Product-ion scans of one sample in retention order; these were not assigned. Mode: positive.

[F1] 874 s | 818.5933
strong (>30%): 184.0735
medium (5-30%): 816.5869 146.9814 814.6180 757.5155 185.0773 86.0964 758.5225 818.6028 815.6359

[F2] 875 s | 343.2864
strong (>30%): 184.0743
medium (5-30%): 264.2715 341.1338 265.2722 163.1506 225.0687 341.2591 197.0743 104.1100 181.0849

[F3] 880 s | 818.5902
strong (>30%): 184.0741 816.5894 146.9828
medium (5-30%): 818.5973 757.5139 185.0770 86.0958 814.6216 758.5165 633.5253

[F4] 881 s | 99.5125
strong (>30%): 97.0096 88.0042
medium (5-30%): 98.0073 78.9991 89.0026
weak (<5%): 83.9971

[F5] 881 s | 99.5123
strong (>30%): 97.0095 88.0044
medium (5-30%): 98.0068 89.0021 78.9989
weak (<5%): 79.9970 93.0028

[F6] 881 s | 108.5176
strong (>30%): 88.0049 97.0095 98.0118
medium (5-30%): 78.9980 107.0139 91.9388 83.9966 106.0110 96.0119 74.9971

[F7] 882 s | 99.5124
strong (>30%): 97.0097 88.0045
medium (5-30%): 98.0070 78.9995 89.0022
weak (<5%): 79.9969

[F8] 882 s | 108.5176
strong (>30%): 106.0143 98.0125 97.0089 88.0035 78.9979
medium (5-30%): 87.0058 89.0075 100.0169 96.0113 97.0811

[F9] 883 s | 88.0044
strong (>30%): 88.0042
medium (5-30%): 79.0012 78.9795
weak (<5%): 77.9998 81.9382 84.9453

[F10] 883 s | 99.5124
strong (>30%): 97.0098 88.0042
medium (5-30%): 98.0069 89.0022 78.9989

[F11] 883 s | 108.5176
strong (>30%): 87.0049 98.0130 97.0096 106.0158 77.9985 88.0040 96.0092
medium (5-30%): 105.0150 93.9546 89.0048

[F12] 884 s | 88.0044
strong (>30%): 88.0047 78.9999 76.0196 77.9982 84.0060

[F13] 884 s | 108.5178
strong (>30%): 87.0042 98.0130 96.0093 97.0094 106.0157
medium (5-30%): 107.0166 88.0043 77.9981 89.0061 86.0078

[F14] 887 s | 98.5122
strong (>30%): 87.0041 96.0094
medium (5-30%): 97.0088 77.9986 88.0040

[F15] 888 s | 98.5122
strong (>30%): 87.0042 96.0094
medium (5-30%): 77.9991 97.0100 88.0047
weak (<5%): 82.9978

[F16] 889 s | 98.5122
strong (>30%): 87.0041 96.0094
medium (5-30%): 77.9986 97.0096 88.0043

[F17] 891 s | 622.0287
strong (>30%): 622.0305
medium (5-30%): 540.0057 477.9871 393.9744 475.9856
weak (<5%): 274.9321 245.9385 248.9153 269.9375 267.9403

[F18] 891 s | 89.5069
strong (>30%): 87.0042
medium (5-30%): 77.9989 82.9964
weak (<5%): 86.0073

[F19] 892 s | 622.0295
strong (>30%): 622.0296
medium (5-30%): 540.0086
weak (<5%): 475.9994 477.9887 290.9277 186.9645 413.9784 329.9584 227.9307 245.9355

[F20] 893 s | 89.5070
strong (>30%): 87.0043
medium (5-30%): 77.9988
weak (<5%): 82.9966

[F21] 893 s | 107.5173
strong (>30%): 86.0068 95.0125 87.0044 77.0010
medium (5-30%): 96.0088 77.9978 88.9323 105.0398 99.0142 89.9409

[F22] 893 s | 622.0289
strong (>30%): 622.0283
medium (5-30%): 540.0065
weak (<5%): 228.9086 227.9263 477.9910 247.9336 290.9251 269.9389 212.9161 243.9422

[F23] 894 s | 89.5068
strong (>30%): 87.0044
medium (5-30%): 77.9990
weak (<5%): 82.9962

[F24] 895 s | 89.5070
strong (>30%): 87.0042
medium (5-30%): 77.9982

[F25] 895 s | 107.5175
strong (>30%): 86.0071 88.9313 95.0120 87.0046
medium (5-30%): 81.9977 105.0391 98.0134 82.9955 89.9377 79.0230

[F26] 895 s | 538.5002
strong (>30%): 507.4955 498.4973
medium (5-30%): 453.9596 498.9891 510.0019 410.8312 321.9267 481.7497 318.7906 503.8155

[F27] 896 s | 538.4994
strong (>30%): 507.4930 453.9482
medium (5-30%): 498.9903 498.4835 510.5172 250.9413 507.9962 229.9206 440.0595 487.7587

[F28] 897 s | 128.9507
strong (>30%): 128.9501 113.9622
medium (5-30%): 90.9507 88.0043 90.9042 97.0093 116.9733 111.9645 126.9555 81.9388

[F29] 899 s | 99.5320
strong (>30%): 87.0042 96.0092
medium (5-30%): 77.9991 81.9375
weak (<5%): 86.0062 79.0188 82.9968 90.9473

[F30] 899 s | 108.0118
strong (>30%): 87.0041 96.0094
medium (5-30%): 77.9984 86.0070 81.9375 88.9315 99.9480 99.0126 97.0095 88.0051

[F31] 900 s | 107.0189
strong (>30%): 87.0042 96.0091
medium (5-30%): 88.9336 77.9993 86.0060 81.9378 90.9481 90.9029 89.9385 95.0115

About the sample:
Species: Homo sapiens
MS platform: maXis 4G
Preparation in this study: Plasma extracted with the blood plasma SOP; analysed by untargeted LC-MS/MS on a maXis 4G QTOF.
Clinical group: healthy
Material: blood plasma
Data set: Nobel twin study blood plasma
